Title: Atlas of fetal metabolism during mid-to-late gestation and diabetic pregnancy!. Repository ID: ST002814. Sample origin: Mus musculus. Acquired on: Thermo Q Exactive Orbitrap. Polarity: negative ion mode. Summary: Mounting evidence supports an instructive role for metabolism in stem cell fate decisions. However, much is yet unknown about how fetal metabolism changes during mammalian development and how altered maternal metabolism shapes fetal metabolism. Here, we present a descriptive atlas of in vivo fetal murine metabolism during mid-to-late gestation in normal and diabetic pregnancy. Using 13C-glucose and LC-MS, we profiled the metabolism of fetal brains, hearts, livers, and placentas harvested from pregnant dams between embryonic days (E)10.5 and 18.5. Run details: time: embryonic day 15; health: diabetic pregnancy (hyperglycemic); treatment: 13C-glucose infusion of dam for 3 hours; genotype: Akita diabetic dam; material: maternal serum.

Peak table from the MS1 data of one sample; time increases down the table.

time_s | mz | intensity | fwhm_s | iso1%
645 | 169.0106 | 2.0e4 | 22 | -
645 | 375.9788 | 1.5e4 | 22 | -
645 | 126.0544 | 1.3e4 | 38 | -
648 | 191.0494 | 3.8e5 | 16 | 24
648 | 191.0438 | 3.2e5 | 16 | 24
648 | 191.0549 | 2.1e5 | 25 | -
648 | 182.9871 | 1.3e5 | 28 | -
648 | 228.9740 | 3.9e4 | 25 | -
648 | 125.0228 | 1.8e4 | 129 | -
651 | 507.1550 | 7.5e4 | 22 | -
651 | 527.0716 | 4.2e4 | 54 | 47
651 | 182.9981 | 3.7e4 | 47 | -
651 | 184.9841 | 3.4e4 | 31 | -
651 | 819.1610 | 2.9e4 | 22 | -
651 | 117.0540 | 2.3e4 | 366 | -
651 | 184.0597 | 2.1e4 | 262 | -
651 | 317.0448 | 1.8e4 | 63 | -
654 | 131.0809 | 2.0e5 | 22 | -
654 | 182.9464 | 4.4e4 | 19 | -
654 | 705.1019 | 2.7e4 | 63 | -
654 | 246.9904 | 2.5e4 | 25 | -
654 | 143.0108 | 1.6e4 | 178 | -
654 | 158.0806 | 1.5e4 | 280 | -
654 | 560.0502 | 1.5e4 | 31 | -
657 | 291.1307 | 1.2e5 | 22 | -
657 | 291.0503 | 7.1e4 | 28 | -
657 | 291.1488 | 6.0e4 | 35 | -
657 | 354.0115 | 1.3e4 | 31 | -
657 | 173.0548 | 1.3e4 | 19 | -
660 | 291.2171 | 2.5e5 | 13 | -
660 | 290.9544 | 2.1e5 | 22 | -
660 | 183.0300 | 9.2e4 | 16 | -
660 | 117.0177 | 6.7e4 | 207 | -
660 | 291.0123 | 5.8e4 | 35 | -
660 | 291.1217 | 4.8e4 | 16 | -
660 | 913.2132 | 3.3e4 | 25 | 61
660 | 220.1457 | 2.0e4 | 312 | -
660 | 279.2317 | 2.0e4 | 53 | -
660 | 158.0444 | 1.8e4 | 32 | -
660 | 112.0388 | 1.7e4 | 314 | -
660 | 269.2477 | 1.4e4 | 66 | -
660 | 352.0129 | 1.4e4 | 25 | -
664 | 145.5380 | 2.7e5 | 28 | -
664 | 291.0649 | 2.6e5 | 22 | -
664 | 897.2432 | 2.2e5 | 25 | 38
664 | 291.1088 | 6.7e4 | 22 | -
664 | 794.2588 | 5.4e4 | 28 | 43
664 | 171.1376 | 5.0e4 | 379 | -
664 | 184.8925 | 4.7e4 | 157 | -
664 | 292.1012 | 3.7e4 | 19 | -
664 | 291.9532 | 3.2e4 | 28 | -
664 | 238.1073 | 2.9e4 | 287 | -
664 | 935.1936 | 2.7e4 | 28 | -
664 | 995.2159 | 2.5e4 | 25 | -
664 | 173.0915 | 2.2e4 | 25 | -
664 | 127.0748 | 1.8e4 | 221 | -
664 | 141.0175 | 1.8e4 | 90 | -
664 | 185.1534 | 1.8e4 | 25 | -
664 | 636.0829 | 1.7e4 | 28 | -
664 | 201.0864 | 1.6e4 | 19 | -
664 | 116.9055 | 1.4e4 | 342 | -
664 | 102.0262 | 1.4e4 | 305 | -
664 | 264.1592 | 1.2e4 | 139 | -
667 | 183.0265 | 1.1e5 | 19 | -
667 | 919.2252 | 1.1e5 | 25 | 33
667 | 291.1141 | 9.2e4 | 9 | -
667 | 621.1270 | 8.4e4 | 31 | 30
667 | 449.0247 | 7.8e4 | 41 | -
667 | 521.9804 | 5.8e4 | 22 | -
667 | 291.0422 | 5.0e4 | 22 | -
667 | 369.0591 | 4.0e4 | 25 | -
667 | 292.1422 | 3.9e4 | 28 | -
667 | 292.2149 | 3.0e4 | 13 | -
667 | 145.0562 | 2.9e4 | 28 | -
667 | 182.9420 | 2.3e4 | 32 | -
667 | 200.0018 | 2.0e4 | 315 | -
667 | 157.0966 | 1.8e4 | 26 | -
667 | 203.1026 | 1.8e4 | 22 | -
667 | 351.0488 | 1.5e4 | 25 | -
667 | 344.9963 | 1.5e4 | 60 | -
667 | 113.0340 | 1.3e4 | 43 | -
670 | 291.0236 | 2.0e5 | 16 | -
670 | 431.0144 | 9.7e4 | 38 | 15
670 | 291.0601 | 9.3e4 | 28 | -
670 | 502.1687 | 7.6e4 | 38 | 23
670 | 473.0319 | 6.5e4 | 32 | -
670 | 80.9636 | 5.0e4 | 382 | -
670 | 491.0425 | 3.8e4 | 32 | -
670 | 191.9947 | 2.9e4 | 13 | -
670 | 816.2391 | 2.6e4 | 38 | -
670 | 187.1188 | 2.5e4 | 26 | -
670 | 472.0359 | 1.9e4 | 29 | -
670 | 941.2049 | 1.8e4 | 25 | -
673 | 291.0688 | 1.6e5 | 19 | -
673 | 159.1122 | 1.0e5 | 26 | -
673 | 184.9510 | 3.3e4 | 69 | -
673 | 629.1109 | 2.8e4 | 35 | -
673 | 386.0321 | 1.5e4 | 13 | -
673 | 193.1063 | 1.2e4 | 43 | -
676 | 411.0413 | 2.2e5 | 42 | 13
